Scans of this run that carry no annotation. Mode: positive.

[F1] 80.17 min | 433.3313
85.1169:44 99.0637:20 127.0826:57 141.0783:55 148.9976:16 275.1102:100 289.1338:72 293.2267:38 307.2201:37 318.9204:13 321.0413:77 323.0241:50 373.2232:32 375.1968:26 388.2031:11 415.4067:78 416.3487:34 424.8928:32

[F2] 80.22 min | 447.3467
85.0903:22 99.0396:16 141.0759:83 149.0179:7 289.1198:100 307.2007:35 431.2665:4

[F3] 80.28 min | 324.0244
152.9308:4 179.0360:9 180.0705:19 207.2057:5 235.1118:9 238.8208:5 249.1426:9 263.2376:6 264.0289:100 265.0685:71 266.0447:17 278.2980:6 279.3168:5 281.2296:6 282.1633:13 305.3426:20 306.2294:78 307.2464:27

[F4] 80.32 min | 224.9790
123.0166:9 138.0859:4 149.1421:3 161.1690:3 165.1275:14 168.1222:3 178.2076:3 179.0545:100 183.1250:13 184.1103:17 189.1879:11 197.2041:10 206.1627:4 207.1533:72 208.0777:10

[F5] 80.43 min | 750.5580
183.9690:69 184.9289:16 359.3458:11 361.3902:23 364.2960:58 386.7671:16 390.2761:70 392.3267:11 550.3948:10 557.5067:9 609.7550:18 626.7509:100 627.7697:8 690.6466:15 708.6131:13 714.4308:9 715.5189:10 732.6050:48

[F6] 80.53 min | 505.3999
267.2326:7 319.1703:11 367.0481:8 371.0382:7 375.2896:14 409.2880:9 420.2697:6 440.9048:6 445.3177:21 446.2312:15 447.2920:42 448.0717:10 461.3921:7 469.4183:10 487.4560:100 488.5124:24 489.3833:7 496.8839:32

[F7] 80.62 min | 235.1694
118.0748:100 132.1389:4 132.9353:3 175.1535:7 177.1773:5 179.2064:5 193.0081:16 207.2043:3 217.2159:25

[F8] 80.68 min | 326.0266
225.1896:4 226.1892:4 249.2518:6 251.1881:3 254.2836:3 266.0355:100 267.0342:35 268.1413:10 269.2312:3 280.2910:6 283.1004:3 284.2271:5 284.9472:3 289.2708:3 298.2671:4 308.2992:37 309.3281:18

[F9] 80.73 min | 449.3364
85.1102:15 100.1304:7 141.0702:40 142.0302:24 143.0559:7 178.9562:7 289.3225:14 290.1974:33 291.1569:30 308.2570:12 309.3460:16 347.2039:8 364.9071:8 389.2294:28 390.1082:12 391.1284:40 431.4550:100 432.4526:13

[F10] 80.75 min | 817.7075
184.0058:100 184.9826:26 186.1217:5 758.0864:5 799.1432:3 799.7731:20 800.7214:6

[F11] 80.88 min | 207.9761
130.0493:1 148.1129:1 166.0867:2 190.1218:1 190.1586:1 207.9761:100

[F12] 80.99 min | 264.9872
207.0033:4 221.9928:10 222.9768:100 223.9780:69 224.9788:28 247.9726:3 264.9866:70

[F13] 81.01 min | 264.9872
132.0676:99 133.1245:86 134.1257:16 151.1230:9 163.2038:8 166.8119:5 179.0939:4 181.1060:13 182.1108:4 204.2199:5 205.1829:18 207.0561:10 222.1670:5 223.1342:12 245.2647:5 246.2704:16 247.2997:100 248.2367:6

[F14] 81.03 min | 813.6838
183.9356:100 689.6568:3 728.6499:5 754.6854:10 755.7117:4 778.8073:3 794.9023:3 795.7291:23 796.8187:5

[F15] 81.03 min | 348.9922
112.0756:100 135.0459:26 136.0909:30 169.9783:33 218.0100:33 263.7149:31

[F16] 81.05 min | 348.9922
86.0946:12 109.1124:5 149.1665:6 179.1221:6 231.8486:6 261.2017:7 266.8925:6 271.7730:6 279.3477:8 289.1750:33 290.1346:7 291.2102:6 307.3520:15 314.2696:5 321.3505:6 331.3003:100 332.4079:8 340.3175:5

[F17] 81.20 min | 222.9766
111.1180:9 146.9863:5 149.1662:7 153.1113:5 162.1095:7 163.0052:41 164.1450:11 165.1397:8 167.0296:12 177.1527:29 178.1265:7 181.8274:44 187.1312:7 194.1470:3 195.2249:24 205.1183:100 207.2525:6

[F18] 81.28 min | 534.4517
261.1511:15 338.3396:14 351.3625:18 387.2526:15 403.1955:21 448.4669:15 449.1774:22 473.7480:26 474.4190:41 475.3434:38 476.2205:54 477.2263:21 498.3751:15 499.5356:37 504.2162:17 516.4863:100 517.4946:90 526.0265:18

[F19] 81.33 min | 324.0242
131.1713:9 179.1204:12 193.1828:9 203.1938:8 218.9437:9 263.1401:13 264.0669:98 265.0878:100 266.1530:38 268.1743:12 280.1894:10 281.1394:11 281.9950:14 283.0655:9 296.2588:8 305.3472:34 306.2560:78 307.2727:35

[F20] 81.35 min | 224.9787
100.9164:4 111.0977:5 123.0888:5 124.1660:4 137.1488:13 141.1721:6 149.0846:3 151.1010:3 165.1060:18 166.1130:4 179.0159:99 182.0158:6 183.1936:7 184.0097:23 196.2524:6 197.1699:17 207.2183:100 208.2590:11

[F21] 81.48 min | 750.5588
183.9557:96 184.9803:37 361.3565:20 363.6547:8 364.3324:50 387.4070:15 390.4600:39 477.3325:11 507.5873:15 609.7199:8 626.6941:100 627.5626:8 665.4821:12 690.2853:28 691.4974:8 692.8536:18 707.8195:16 732.7540:90

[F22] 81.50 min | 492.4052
111.9616:5 179.0834:7 190.0008:5 223.7628:7 270.3071:13 325.2726:6 326.3392:6 405.3802:8 410.7419:8 429.2824:6 432.3825:22 433.3896:14 434.4143:14 447.4400:100 450.2665:7 474.4297:70 475.4244:48 476.3612:7

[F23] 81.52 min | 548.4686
305.0634:11 306.2376:16 362.2896:10 404.9891:8 418.2442:9 473.2928:8 475.3291:100 485.2603:8 488.3339:31 489.2694:36 490.4552:19 491.3436:14 513.4655:15 517.3812:7 530.5429:39 531.4526:63 539.9622:28 540.5665:9

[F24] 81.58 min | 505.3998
167.1829:6 203.1650:7 277.3364:10 283.2830:7 335.3206:6 361.3156:13 391.4301:8 429.3607:8 432.1807:7 433.0960:10 445.2667:41 446.2732:6 447.3961:32 448.3221:15 461.1299:7 487.4417:100 488.4058:31 499.4234:11

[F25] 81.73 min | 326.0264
170.1191:4 180.0211:5 181.1625:5 252.1958:4 266.0352:100 267.1134:49 268.1378:4 302.8522:4 307.3634:16 308.3263:36 309.3542:11

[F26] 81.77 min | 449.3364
85.1218:9 99.1263:9 141.0974:42 142.0968:41 143.1575:8 179.1141:6 289.0128:8 290.1274:30 291.2644:43 308.3846:30 309.3050:10 389.3545:28 390.3400:10 391.2357:42 408.4301:7 418.8589:7 431.4441:100 433.3866:11

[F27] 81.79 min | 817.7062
183.9597:100 184.9614:28 185.9562:5 757.7167:3 799.7625:42 800.7566:4

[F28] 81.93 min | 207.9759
101.8660:1 118.1000:1 125.0724:1 148.1133:1 166.0860:2 190.1206:1 190.1593:2 207.9762:100

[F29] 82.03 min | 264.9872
207.0033:4 221.9929:12 222.9770:100 223.9782:67 224.9789:27 247.9718:4 264.9870:71

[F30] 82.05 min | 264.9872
132.0598:100 133.0553:94 134.1344:19 137.1757:7 146.1315:7 149.0397:5 177.1442:13 181.0584:20 193.0996:10 203.0981:9 204.9184:23 206.0809:9 206.9843:19 219.2259:23 223.0956:20 230.0405:6 247.1407:98 248.0568:20

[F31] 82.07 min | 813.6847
184.0050:100 571.6400:3 753.7006:5 754.7466:13 755.7823:7 795.7837:29

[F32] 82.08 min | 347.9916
90.0931:34 92.9948:34 95.0856:47 100.0723:39 101.1255:35 102.1183:39 109.1020:53 112.0755:100 137.1337:36 140.8810:36 149.1313:42 221.2509:35 277.3369:38 288.9838:49 302.8128:38 303.0808:36

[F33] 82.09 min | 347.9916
86.0922:9 123.1360:16 193.1822:8 195.1144:22 233.1765:8 253.2842:9 264.1307:9 273.0709:9 289.2315:28 291.1960:47 293.0192:9 304.3199:12 305.1833:9 307.2507:20 308.1761:11 314.0428:9 331.2781:100 346.1684:9

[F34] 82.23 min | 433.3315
98.9839:100 134.0695:4 137.9989:4 141.0535:4 149.0232:44 179.0266:6 199.0358:4 205.9491:3 208.9532:8 210.9512:13 274.0747:4 316.9726:4 319.8627:4 368.1122:5

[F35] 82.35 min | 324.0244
177.9946:6 179.0207:16 180.0566:29 181.0181:7 238.0477:8 251.0330:7 261.1382:7 263.1125:11 264.0259:100 265.0037:93 266.0422:25 268.2189:8 279.2268:15 282.0869:15 295.1981:15 305.3341:30 306.3111:70 307.2828:32

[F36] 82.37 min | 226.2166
72.0949:11 86.1202:57 123.0247:4 125.1037:5 126.1523:4 141.1081:12 166.0946:82 167.0962:40 169.1772:9 170.1990:5 180.0258:6 181.0570:20 182.0386:7 184.2040:5 185.0614:13 198.2288:4 208.1900:100 209.1429:41

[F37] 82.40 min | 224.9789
123.1029:6 125.0760:4 141.1446:5 165.1437:13 179.1425:75 183.1611:34 184.0035:32 197.1629:11 206.1621:5 207.1234:100 208.1052:21 208.8517:3

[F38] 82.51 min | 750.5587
99.9483:3 122.0762:3 146.9833:4 169.1890:3 184.0735:100 185.0773:28 186.0791:7 317.1093:3 361.2692:4 387.2874:6 408.1468:3 585.6954:4 607.2827:3 626.5848:13

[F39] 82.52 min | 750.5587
184.0562:100 185.0223:14 361.4066:30 387.4009:15 390.2911:56 392.3985:18 507.6618:17 609.7172:12 626.7134:86 627.8025:17 663.6633:26 665.4118:26 676.5590:19 692.6796:26 693.5105:12 715.7918:18 732.6774:79 733.6428:36

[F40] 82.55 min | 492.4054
270.3404:18 307.2790:14 387.3475:11 390.3415:11 404.3536:11 405.3986:10 433.4593:12 434.3105:26 435.3453:9 447.4710:100 449.3418:8 452.1890:7 456.4708:12 474.5543:80 475.4808:80 476.3863:19 483.3536:16 484.5323:14

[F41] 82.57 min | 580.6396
312.3787:7 324.3964:25 352.4378:8 395.4847:5 443.4592:11 495.3419:16 518.0636:6 519.6259:13 520.4805:16 521.5673:17 522.4458:11 537.7280:8 544.2863:7 550.6387:6 562.7152:100 563.6966:99 564.3871:10 571.6241:6

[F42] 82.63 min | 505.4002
275.2855:32 279.1684:22 364.2395:23 420.0546:37 421.1662:26 423.3941:26 434.0569:22 445.3051:100 446.1574:51 447.2222:100 459.5260:28 463.3540:24 470.3761:28 475.0458:27 477.4668:29 478.1734:27 488.4926:67 497.0062:39

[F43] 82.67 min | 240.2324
86.0018:17 99.8852:11 139.0837:6 153.1035:5 169.1371:3 179.0048:10 180.0331:41 181.0609:100 182.0404:65 183.0456:15 194.1774:7 195.1140:3 196.0960:7 198.0626:7 212.1896:10 222.1055:37 223.1309:16 224.0190:7

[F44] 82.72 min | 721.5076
184.0132:33 423.3522:16 449.5438:14 471.6691:20 589.5342:19 595.3613:14 597.5527:30 623.6548:15 645.4683:15 661.3896:20 662.3613:17 663.5370:26 702.4293:20 703.6393:100 704.7898:29 705.5552:32 713.0793:20 715.9579:14

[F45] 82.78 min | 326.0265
182.0031:4 238.1779:5 265.1850:11 266.0172:100 266.9512:45 267.9573:15 284.0766:8 290.2491:4 291.1812:4 293.2884:3 308.1589:31 309.0625:10

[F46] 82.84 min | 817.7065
184.0075:100 185.0050:24 185.9945:9 561.5073:3 686.6350:4 758.7417:4 799.7780:35 800.6932:5

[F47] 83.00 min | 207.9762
93.9986:1 94.8590:1 139.9537:1 148.1136:1 166.0853:2 198.9117:1 207.9763:100

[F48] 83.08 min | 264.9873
207.0031:4 221.9928:10 222.9769:100 223.9781:71 224.9788:30 247.9724:3 264.9867:71

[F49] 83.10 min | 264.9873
132.1336:41 133.1495:64 134.1210:15 163.0612:11 165.1172:11 177.1354:27 181.0993:15 205.1635:29 206.1354:12 206.8902:18 209.1081:8 219.2518:11 222.1076:10 223.0514:19 229.2276:8 246.1878:27 247.2135:100 248.1245:15

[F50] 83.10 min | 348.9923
109.1005:41 179.0249:47 196.2382:28 232.0257:34 234.0633:28 234.0822:31 245.8846:30 258.8095:31 278.2581:31 288.9811:100 312.6749:31

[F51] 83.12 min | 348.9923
80.9809:10 132.9417:15 165.2017:15 195.1584:12 196.1151:7 209.1067:8 231.9064:7 233.1908:10 271.1888:8 275.2199:17 289.2416:19 291.1874:28 303.1115:9 305.1360:38 306.1807:7 307.1246:16 312.3847:8 331.3678:100

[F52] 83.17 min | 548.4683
306.2351:13 417.4691:11 418.2702:20 462.7198:14 466.3486:11 471.5438:12 475.4245:100 485.4612:14 487.3650:16 488.2102:13 489.5010:34 490.4309:18 491.4695:21 513.6169:11 530.5693:92 531.5903:91 540.0661:60 540.9517:11

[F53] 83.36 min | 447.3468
85.0478:20 99.0303:21 141.0269:85 148.9615:7 289.0458:100 307.1454:34 429.4231:4 431.2589:4

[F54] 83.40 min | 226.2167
86.0807:55 100.0212:27 138.0780:6 141.0787:20 153.0495:17 156.1960:10 166.1483:100 167.1096:49 180.0536:19 180.9792:16 182.9109:10 184.1963:15 185.0387:7 185.8773:12 190.1316:7 193.2251:9 194.1490:13 208.1345:76

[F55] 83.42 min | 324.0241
179.0645:23 180.0563:13 209.0929:5 221.1609:9 235.1290:8 239.2628:6 260.9834:10 264.1217:100 265.0389:75 266.1255:26 268.1964:8 279.2795:7 282.2664:6 288.3489:7 289.3441:6 296.3123:8 306.3293:83 307.2732:40

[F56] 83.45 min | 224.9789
111.0847:3 136.9097:3 151.0353:4 161.1596:4 165.0449:27 167.0703:8 168.1487:11 169.0701:4 179.0560:100 182.0576:10 183.1260:29 183.9778:22 189.0767:5 193.0460:5 197.0287:4 206.0891:5 207.2157:95 208.1475:9

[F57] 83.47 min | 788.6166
184.0084:100 184.9076:4 745.6049:4 770.8177:12 771.7565:5

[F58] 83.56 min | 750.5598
184.0732:100 185.0768:29 186.0778:16 207.9646:5 387.2868:4 425.0906:4 435.0851:4 443.2342:4 467.2233:5 555.1340:4 580.9826:5 626.5813:12 636.8583:4

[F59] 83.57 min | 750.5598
184.0598:61 185.1084:15 349.3315:14 364.3685:99 390.3779:63 392.3943:13 479.4499:12 507.6146:22 609.6412:31 620.3531:15 626.7197:100 653.3443:13 661.4374:14 665.5140:15 690.6957:24 691.5521:29 733.0025:47 733.7226:11

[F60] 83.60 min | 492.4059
270.3347:12 292.2302:6 307.3631:7 351.1469:6 404.4620:8 405.2592:10 432.3416:26 433.3027:22 434.2213:17 435.3674:9 447.3626:86 448.3847:9 450.4212:15 457.3902:9 474.4160:100 475.3847:33 483.2473:10 483.8843:13

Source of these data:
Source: Homo sapiens
Instrument: LTQ Orbitrap Velos
Study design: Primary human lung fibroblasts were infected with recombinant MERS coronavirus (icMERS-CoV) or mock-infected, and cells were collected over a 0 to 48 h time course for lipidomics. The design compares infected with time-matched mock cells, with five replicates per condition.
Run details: treatment: mock infection (no virus); method: lipidomics LC-MS/MS, positive mode, HSS T3, LTQ Orbitrap Velos; material: primary lung fibroblasts; time: 24 h
Study: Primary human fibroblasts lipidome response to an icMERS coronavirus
